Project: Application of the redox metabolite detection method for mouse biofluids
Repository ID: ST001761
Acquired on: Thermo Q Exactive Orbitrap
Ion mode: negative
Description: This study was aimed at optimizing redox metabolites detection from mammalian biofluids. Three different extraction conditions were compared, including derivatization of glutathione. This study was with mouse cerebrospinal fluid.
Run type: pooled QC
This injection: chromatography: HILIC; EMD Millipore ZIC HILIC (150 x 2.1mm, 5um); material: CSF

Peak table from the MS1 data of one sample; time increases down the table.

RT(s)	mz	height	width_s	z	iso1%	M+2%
410	148.994	2.1e5	6	-	-	-
410	362.994	1.9e5	4	-	-	-
410	232.974	1.9e5	3	-	-	-
410	228.013	1.9e5	3	-	-	-
410	594.979	1.6e5	3	-	-	-
410	330.047	1.5e5	3	-	-	-
410	193.008	1.5e5	6	-	-	-
410	398.956	1.4e5	3	-	-	-
410	107.991	1.4e5	6	-	-	-
410	227.005	1.4e5	3	-	-	-
410	531.943	1.4e5	3	-	-	-
410	242.982	1.3e5	3	-	-	-
410	154.985	9.7e4	6	-	-	-
410	365.975	9.4e4	3	-	-	-
410	144.111	8.7e4	105	-	-	-
410	151.026	8.7e4	15	-	-	-
410	381.970	8.7e4	3	-	-	-
410	120.999	8.6e4	6	-	-	-
410	343.967	7.9e4	4	-	-	-
410	172.025	7.1e4	9	-	-	-
410	128.997	6.9e4	102	-	-	-
410	408.059	6.9e4	3	-	-	-
410	86.000	6.9e4	69	-	-	-
410	124.994	6.8e4	6	-	-	-
410	292.964	6.4e4	3	-	-	-
410	301.011	6.2e4	3	-	-	-
410	185.969	6.1e4	9	-	-	-
410	171.066	6.0e4	35	-	-	-
410	408.047	5.9e4	3	-	-	-
410	379.007	5.7e4	2	-	-	-
410	135.045	5.7e4	44	-	-	-
410	135.986	5.5e4	6	-	-	-
410	172.142	5.4e4	36	-	-	-
410	146.025	5.4e4	87	-	-	-
410	102.056	5.4e4	105	-	-	-
410	422.996	5.1e4	3	-	-	-
410	117.056	4.9e4	29	-	-	-
410	134.047	4.7e4	23	-	-	-
410	93.019	4.5e4	8	-	-	-
410	231.012	4.2e4	15	-	-	-
410	116.934	4.0e4	8	-	-	-
410	289.001	3.9e4	4	-	-	-
410	223.134	3.9e4	6	-	-	-
410	130.999	3.9e4	42	-	-	-
410	206.950	3.8e4	6	-	-	-
410	90.028	3.8e4	17	-	-	-
410	155.071	3.7e4	17	-	-	-
410	245.039	3.6e4	9	-	-	-
410	410.959	3.6e4	3	-	-	-
410	151.994	3.4e4	12	-	-	-
412	333.019	4.0e5	17	1	16	11
412	266.151	5.5e4	4	-	-	-
412	243.031	4.9e4	15	-	-	-
412	298.943	4.2e4	5	-	-	-
412	431.095	3.6e4	24	-	-	-
413	289.029	1.6e5	18	-	-	-
415	95.980	1.8e5	167	1	15	-
415	215.067	7.2e4	18	-	-	-
415	239.140	5.3e4	9	-	-	-
416	661.122	4.5e4	10	1	37	-
416	260.993	5.8e5	3	1	11	9
416	586.993	4.5e5	5	1	20	11
416	276.988	3.6e5	3	-	-	-
416	416.947	2.9e5	5	1	16	-
416	303.975	2.9e5	3	-	-	-
416	275.979	2.7e5	3	-	-	-
416	321.985	2.7e5	3	1	24	13
416	273.976	2.7e5	3	1	15	-
416	364.991	2.5e5	3	-	-	-
416	520.964	2.3e5	3	-	-	-
416	275.013	2.1e5	3	-	-	-
416	261.980	1.8e5	3	-	-	-
416	409.043	1.7e5	3	-	-	-
416	277.996	1.7e5	3	-	-	-
416	196.979	1.7e5	6	-	-	-
416	362.994	1.6e5	3	-	-	-
416	232.973	1.5e5	4	-	-	-
416	200.018	1.3e5	6	-	-	-
416	228.013	1.2e5	4	-	-	-
416	227.005	1.2e5	3	-	-	-
416	277.944	9.6e4	3	-	-	-
416	365.975	9.6e4	3	-	-	-
416	242.982	8.7e4	3	-	-	-
416	594.978	8.1e4	4	-	-	-
416	154.985	8.1e4	6	-	-	-
416	292.965	6.5e4	4	-	-	-
416	410.960	5.6e4	2	-	-	-
416	304.068	5.4e4	18	-	-	-
416	408.047	5.4e4	4	-	-	-
416	222.982	5.3e4	23	-	-	-
416	608.975	5.1e4	5	-	-	-
416	309.174	4.9e4	6	-	-	-
416	366.989	4.3e4	3	-	-	-
416	332.062	4.3e4	2	-	-	-
416	381.970	4.2e4	6	-	-	-
416	185.118	4.2e4	56	-	-	-
416	152.035	4.2e4	21	-	-	-
416	88.040	4.0e4	38	-	-	-
416	381.982	3.5e4	5	-	-	-
418	415.009	5.2e4	3	-	-	-
418	162.960	4.5e4	35	-	-	-
418	456.940	4.3e4	6	-	-	-
419	182.964	5.8e4	66	-	-	-
419	280.236	4.8e4	8	-	-	-
419	105.936	3.8e4	65	-	-	-
421	254.015	4.3e5	30	-	-	-
421	187.098	1.0e5	15	-	-	-
421	152.996	1.0e5	17	-	-	-
421	273.073	4.0e4	20	-	-	-
422	189.004	5.2e4	17	-	-	-
422	134.047	4.8e4	6	-	-	-
422	108.004	3.8e4	12	-	-	-
423	586.993	2.6e5	3	1	27	-
423	531.943	8.3e4	3	-	-	-
424	260.993	4.2e5	3	1	14	6
424	350.976	3.8e5	3	-	-	-
424	416.947	3.5e5	3	1	20	-
424	276.987	2.5e5	3	-	-	-
424	364.991	2.2e5	3	-	-	-
424	275.979	2.0e5	3	-	-	-
424	321.985	1.9e5	3	-	-	-
424	303.974	1.9e5	3	-	-	-
424	273.976	1.8e5	3	-	-	-
424	812.923	1.7e5	5	-	-	-
424	275.013	1.7e5	3	-	-	-
424	362.994	1.6e5	3	-	-	-
424	261.980	1.2e5	3	-	-	-
424	277.996	1.0e5	3	-	-	-
424	520.963	9.9e4	3	-	-	-
424	409.044	9.8e4	4	-	-	-
424	231.989	9.8e4	6	-	-	-
424	398.955	9.5e4	3	-	-	-
424	228.013	8.7e4	3	-	-	-
424	365.975	8.1e4	3	-	-	-
424	343.968	7.1e4	3	-	-	-
424	298.943	7.0e4	5	-	-	-
424	277.944	6.4e4	3	-	-	-
424	661.122	5.5e4	3	-	-	-
424	408.059	5.2e4	3	-	-	-
424	456.940	4.9e4	3	-	-	-
424	372.957	4.4e4	5	-	-	-
424	151.994	4.2e4	6	-	-	-
424	302.052	3.9e4	6	-	-	-
424	292.964	3.7e4	4	-	-	-
424	199.991	3.6e4	11	-	-	-
424	379.007	3.4e4	3	-	-	-
425	116.072	1.4e5	20	-	-	-
425	174.013	5.1e4	11	-	-	-
427	122.086	2.2e5	18	-	-	-
427	228.932	5.7e4	23	-	-	-
427	206.950	4.0e4	32	-	-	-
427	116.960	3.9e4	54	-	-	-
427	113.061	3.6e4	11	-	-	-
428	99.045	4.0e4	23	-	-	-
428	93.019	3.6e4	9	-	-	-
430	394.987	3.6e5	8	-	-	-
430	178.992	3.0e5	11	-	-	-
430	155.000	2.4e5	9	-	-	-
430	275.013	1.4e5	8	-	-	-
430	96.977	1.1e5	24	-	-	-
430	231.989	8.4e4	3	-	-	-
430	151.981	7.2e4	8	-	-	-
430	98.025	6.9e4	134	-	-	-
430	231.982	6.4e4	6	-	-	-
430	661.121	6.3e4	3	-	-	-
430	277.944	6.2e4	5	-	-	-
430	301.011	5.7e4	6	-	-	-
430	298.943	5.5e4	6	-	-	-
430	235.121	5.4e4	18	-	-	-
430	124.994	5.3e4	11	-	-	-
430	220.147	4.7e4	9	-	-	-
430	154.947	4.3e4	65	-	-	-
430	292.964	4.3e4	9	-	-	-
430	584.977	4.1e4	8	-	-	-
430	394.756	4.0e4	8	-	-	-
430	422.996	3.4e4	6	-	-	-
431	223.028	8.4e4	102	-	-	-
431	295.885	7.4e4	48	-	-	-
431	288.917	6.5e4	42	-	-	-
431	390.049	3.8e4	6	-	-	-
431	255.019	3.7e4	27	-	-	-
432	260.993	5.5e5	6	1	13	12
432	350.975	3.6e5	7	1	10	-
432	586.993	2.5e5	7	1	24	-
432	321.985	2.3e5	6	1	15	-
432	276.987	2.1e5	6	-	-	-
432	364.991	1.8e5	7	-	-	-
432	273.976	1.7e5	7	-	-	-
432	275.979	1.6e5	5	-	-	-
432	303.974	1.6e5	8	-	-	-
432	398.955	1.5e5	3	-	-	-
432	428.932	1.4e5	7	1	14	-
432	520.963	1.2e5	5	-	-	-
432	365.976	1.2e5	5	-	-	-
432	261.980	1.1e5	9	-	-	-
432	277.996	1.1e5	4	-	-	-
432	410.959	8.0e4	5	-	-	-
432	409.043	7.3e4	7	-	-	-
432	230.990	6.9e4	8	-	-	-
432	594.979	4.8e4	5	-	-	-
432	408.059	4.8e4	5	-	-	-
432	417.951	4.4e4	6	-	-	-
432	371.066	4.3e4	34	-	-	-
432	381.970	4.1e4	6	-	-	-
432	372.957	4.1e4	9	-	-	-
432	302.052	3.8e4	6	-	-	-
433	148.994	1.2e5	11	-	-	-
433	98.743	9.1e4	11	-	-	-
433	74.991	8.1e4	155	-	-	-
433	159.030	6.4e4	20	-	-	-
433	456.940	5.7e4	6	-	-	-
433	192.973	5.1e4	21	-	-	-
433	88.040	3.8e4	38	-	-	-
433	418.942	3.4e4	5	-	-	-
433	219.969	3.3e4	14	-	-	-
434	416.947	3.1e5	8	-	-	-
434	110.991	2.5e5	11	-	-	-
434	427.941	1.7e5	8	-	-	-
434	332.063	1.5e5	6	-	-	-
434	362.993	1.2e5	8	-	-	-
434	193.008	1.1e5	9	-	-	-
434	531.943	1.1e5	6	-	-	-
434	122.968	7.3e4	30	-	-	-
434	343.968	6.8e4	9	-	-	-
434	297.883	5.3e4	67	-	-	-
434	170.995	5.1e4	8	-	-	-
434	200.018	4.5e4	9	-	-	-
434	224.083	4.4e4	11	-	-	-
436	100.986	2.1e5	41	-	-	-
436	188.939	6.5e4	21	-	-	-
437	88.004	2.0e5	12	-	-	-
437	137.967	5.9e4	78	-	-	-
437	140.978	5.8e4	51	-	-	-
437	134.047	4.6e4	12	-	-	-
437	105.023	4.0e4	8	-	-	-
437	118.015	3.9e4	47	-	-	-
437	156.943	3.6e4	33	-	-	-
439	107.024	5.9e4	17	-	-	-
439	103.999	5.3e4	80	-	-	-
439	304.048	3.8e4	19	-	-	-
439	122.033	3.5e4	12	-	-	-
440	218.035	3.9e5	15	-	-	-
440	297.047	3.2e5	21	-	-	-
440	208.993	1.1e5	20	-	-	-
440	279.036	7.3e4	14	-	-	-
440	215.067	4.7e4	17	-	-	-
440	304.981	4.2e4	18	-	-	-
440	322.059	3.5e4	15	-	-	-
441	426.937	5.9e5	3	1	15	15
441	260.993	4.2e5	3	1	15	-
441	229.986	3.0e5	3	-	-	-
441	350.976	2.3e5	3	1	17	9
441	276.987	2.1e5	3	-	-	-
441	321.985	1.9e5	3	-	-	-
441	305.032	1.9e5	20	-	-	-
441	458.903	1.2e5	42	-	-	-
441	303.975	1.1e5	3	-	-	-
441	275.979	1.1e5	3	-	-	-
441	277.995	1.1e5	5	-	-	-
441	273.976	9.6e4	3	-	-	-
441	398.956	9.2e4	3	-	-	-
441	261.980	7.6e4	3	-	-	-
441	365.976	7.5e4	3	-	-	-
441	531.943	7.4e4	3	-	-	-
441	275.013	6.4e4	3	-	-	-
441	304.036	5.8e4	11	-	-	-
441	409.043	4.5e4	5	-	-	-
441	410.960	4.1e4	6	-	-	-
442	792.940	3.3e5	6	-	-	-
442	106.023	2.6e5	18	-	-	-
442	120.070	1.7e5	18	-	-	-
442	586.993	1.4e5	3	1	23	-
442	228.013	8.2e4	24	-	-	-
442	103.040	3.7e4	33	-	-	-
442	381.970	3.4e4	5	-	-	-
442	200.018	3.3e4	11	-	-	-
443	130.015	4.3e5	9	-	-	-
443	105.022	7.7e4	9	-	-	-
443	286.970	3.9e4	15	-	-	-
444	253.002	4.7e4	12	-	-	-
445	233.030	7.2e4	20	-	-	-
445	367.999	6.6e4	22	-	-	-
445	298.047	4.1e4	9	-	-	-
445	134.047	4.0e4	6	-	-	-
445	166.041	3.4e4	45	-	-	-
446	275.002	1.1e5	23	-	-	-
446	320.043	7.3e4	15	-	-	-
446	72.993	5.6e4	59	-	-	-
446	149.046	4.0e4	12	-	-	-
446	258.921	3.4e4	11	-	-	-
448	151.061	1.1e5	20	-	-	-
448	460.901	7.7e4	48	1	18	-
448	145.123	4.8e4	44	-	-	-
448	131.018	4.3e4	6	-	-	-
448	127.076	3.9e4	41	-	-	-
448	137.024	3.4e4	63	-	-	-
448	127.040	3.4e4	39	-	-	-
449	135.030	4.9e5	23	-	-	-
449	87.009	3.5e5	27	-	-	-
449	330.047	1.8e5	30	-	-	-
449	180.067	1.7e5	20	-	-	-
449	172.958	1.2e5	96	-	-	-
449	162.041	9.1e4	41	-	-	-
449	341.975	5.0e4	22	-	-	-
449	212.076	4.7e4	20	-	-	-
449	198.954	4.4e4	60	-	-	-
449	144.030	4.3e4	44	-	-	-
449	191.989	4.1e4	17	-	-	-
449	171.030	3.6e4	35	-	-	-
451	367.988	1.4e5	23	-	-	-
451	382.063	4.5e4	17	-	-	-
452	145.014	3.8e5	18	-	-	-
452	100.040	3.5e4	53	-	-	-
454	190.094	3.8e5	20	-	-	-
454	261.062	1.3e5	33	-	-	-
454	403.061	9.9e4	17	1	20	-
454	343.831	3.8e4	11	-	-	-
455	341.833	1.1e5	11	-	-	-
455	339.835	9.8e4	12	-	-	-
455	404.045	4.9e4	18	1	39	-
455	364.053	3.5e4	24	-	-	-
455	76.970	2.8e5	96	-	-	-
455	80.917	1.8e5	6	-	-	-
455	78.919	1.6e5	6	-	-	-
455	169.850	6.5e4	12	-	-	-
455	108.004	4.3e4	41	-	-	-
455	86.025	4.0e4	30	-	-	-
455	303.036	3.4e4	19	-	-	-
456	386.035	4.1e4	15	-	-	-
457	254.933	6.2e4	14	-	-	-
457	259.046	5.2e4	19	-	-	-
457	167.852	4.4e4	12	-	-	-
457	136.040	4.3e4	63	-	-	-
458	426.937	4.5e5	3	1	17	13
458	260.993	2.4e5	3	1	10	-
458	586.993	1.3e5	3	1	17	-
458	350.976	1.1e5	3	1	25	-
458	276.987	1.0e5	5	-	-	-
458	364.991	9.8e4	3	-	-	-
458	321.985	9.0e4	3	-	-	-
458	531.944	6.1e4	3	-	-	-
458	362.994	6.0e4	3	-	-	-
458	661.122	5.8e4	3	-	-	-
458	303.974	5.0e4	3	-	-	-
458	275.979	4.8e4	3	-	-	-
458	277.996	4.5e4	3	-	-	-
458	409.043	3.9e4	6	-	-	-
458	277.943	3.6e4	6	-	-	-
458	80.917	2.5e5	5	-	-	-
458	229.987	2.2e5	3	-	-	-
458	416.947	2.0e5	3	1	16	-
458	222.765	9.6e4	11	-	-	-
458	90.971	9.4e4	63	-	-	-
458	191.039	8.7e4	33	-	-	-
458	224.763	7.3e4	8	-	-	-
458	133.014	7.3e4	18	-	-	-
458	398.956	5.4e4	5	-	-	-
458	273.976	5.3e4	4	-	-	-
458	131.018	5.2e4	23	-	-	-
458	98.743	4.8e4	11	-	-	-
458	220.767	4.2e4	11	-	-	-
458	164.981	4.1e4	14	-	-	-
458	107.991	3.8e4	24	-	-	-
458	290.954	3.6e4	11	-	-	-
458	116.080	3.4e4	26	-	-	-
460	78.919	2.5e5	18	-	-	-
460	151.997	1.1e5	21	-	-	-
460	269.962	5.2e4	14	-	-	-
460	297.883	5.0e4	13	-	-	-
460	271.960	4.6e4	14	-	-	-
460	288.956	4.5e4	12	-	-	-
460	113.061	3.5e4	38	-	-	-
461	140.919	6.7e4	15	-	-	-
461	142.917	6.5e4	15	-	-	-
461	252.935	5.7e4	15	-	-	-
461	155.108	4.9e4	110	-	-	-
461	170.028	3.6e4	42	-	-	-
462	396.970	1.5e5	10	-	-	-
463	295.885	7.5e4	13	-	-	-
464	359.024	5.6e4	11	-	-	-
464	376.050	9.2e4	14	1	24	-
464	123.902	7.6e4	20	-	-	-
466	178.815	7.7e4	17	-	-	-
466	362.054	6.2e4	17	-	-	-
466	163.017	5.3e4	9	-	-	-
466	185.007	5.1e4	8	-	-	-
466	176.817	4.9e4	15	-	-	-
467	88.004	3.6e5	35	-	-	-
467	344.976	5.0e4	11	-	-	-
467	249.991	4.3e4	9	-	-	-
467	181.992	3.8e4	24	-	-	-
469	247.994	1.2e5	9	-	-	-
469	380.986	6.5e4	25	-	-	-
469	278.942	5.8e4	9	-	-	-
469	364.041	5.6e4	19	-	-	-
470	792.940	1.4e5	6	-	-	-
470	189.004	1.3e5	29	-	-	-
470	345.027	5.5e4	13	-	-	-
470	124.988	5.4e4	48	-	-	-
470	362.986	4.3e4	14	-	-	-
